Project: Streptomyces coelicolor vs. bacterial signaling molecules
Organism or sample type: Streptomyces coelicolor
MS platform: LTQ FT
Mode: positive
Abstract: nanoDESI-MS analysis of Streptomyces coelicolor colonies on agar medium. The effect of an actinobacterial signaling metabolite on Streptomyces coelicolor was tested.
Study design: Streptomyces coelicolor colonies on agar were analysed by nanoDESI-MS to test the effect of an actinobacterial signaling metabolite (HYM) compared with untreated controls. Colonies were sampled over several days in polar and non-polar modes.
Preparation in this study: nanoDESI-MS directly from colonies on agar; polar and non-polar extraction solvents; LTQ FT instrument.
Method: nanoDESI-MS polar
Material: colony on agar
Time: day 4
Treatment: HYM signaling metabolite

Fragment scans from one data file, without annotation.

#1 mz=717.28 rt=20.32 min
**20-100%** 598.28; 597.32; 515.34; 401.20; 397.21; 319.18
**0-20%** 698.10; 599.36; 516.34; 402.22; 398.24; 320.20

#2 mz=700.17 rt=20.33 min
**20-100%** 681.39; 583.34; 582.39; 581.29; 501.35; 499.35; 401.20; 385.22; 383.20; 381.23; 319.21; 303.21; 201.03
**0-20%** 683.28; 682.32; 680.34; 515.34; 500.38; 386.23; 382.31; 304.33; 267.17

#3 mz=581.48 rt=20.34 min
**20-100%** 385.17; 381.25
**0-20%** 397.25; 386.30; 367.20; 314.40

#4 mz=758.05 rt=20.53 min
**20-100%** 741.09; 739.23; 640.33; 639.34; 638.38; 558.47; 557.31; 556.32; 440.26; 439.27; 438.30; 402.25; 401.18; 320.20; 319.17
**0-20%** 740.21; 738.42; 656.48; 555.46; 484.59; 437.13

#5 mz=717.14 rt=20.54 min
**20-100%** 598.34; 597.33; 515.35; 401.13; 398.05; 397.18; 319.17
**0-20%** 697.42; 611.24; 599.34; 596.77; 516.41; 402.20; 320.20

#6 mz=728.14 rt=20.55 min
**20-100%** 709.24; 610.36; 609.27; 527.38; 410.28; 409.20; 401.22; 385.14; 319.15; 303.11
**0-20%** 711.21; 710.19; 608.34; 544.50; 543.36; 528.47; 425.27; 386.23; 367.27; 320.30; 304.09; 267.03

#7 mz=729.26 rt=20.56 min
**20-100%** 611.27; 609.34; 529.34; 411.25; 401.24; 385.18; 319.15; 303.18
**0-20%** 711.47; 710.46; 709.54; 610.33; 543.39; 528.47; 527.39; 519.23; 410.32; 409.27; 386.23; 304.22; 283.02

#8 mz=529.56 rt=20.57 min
**20-100%** 411.25; 329.27; 201.07
**0-20%** 410.32; 328.30

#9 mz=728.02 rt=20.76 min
**20-100%** 709.39; 609.34; 527.36; 409.22; 385.19; 319.17; 303.20
**0-20%** 710.44; 708.43; 683.43; 627.28; 626.42; 625.44; 608.34; 543.41; 526.33; 525.27; 425.29; 401.27; 367.25; 285.22; 267.16

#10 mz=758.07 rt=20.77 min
**20-100%** 739.31; 639.34; 638.35; 557.35; 556.35; 439.22; 401.22; 319.19
**0-20%** 740.49; 739.92; 738.53; 656.16; 640.37; 637.50; 558.25; 440.26; 438.22; 437.38; 414.82; 402.20; 320.20; 283.04

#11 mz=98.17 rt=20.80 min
**20-100%** 67.83; 55.80
**0-20%** 69.79; 68.83; 56.82
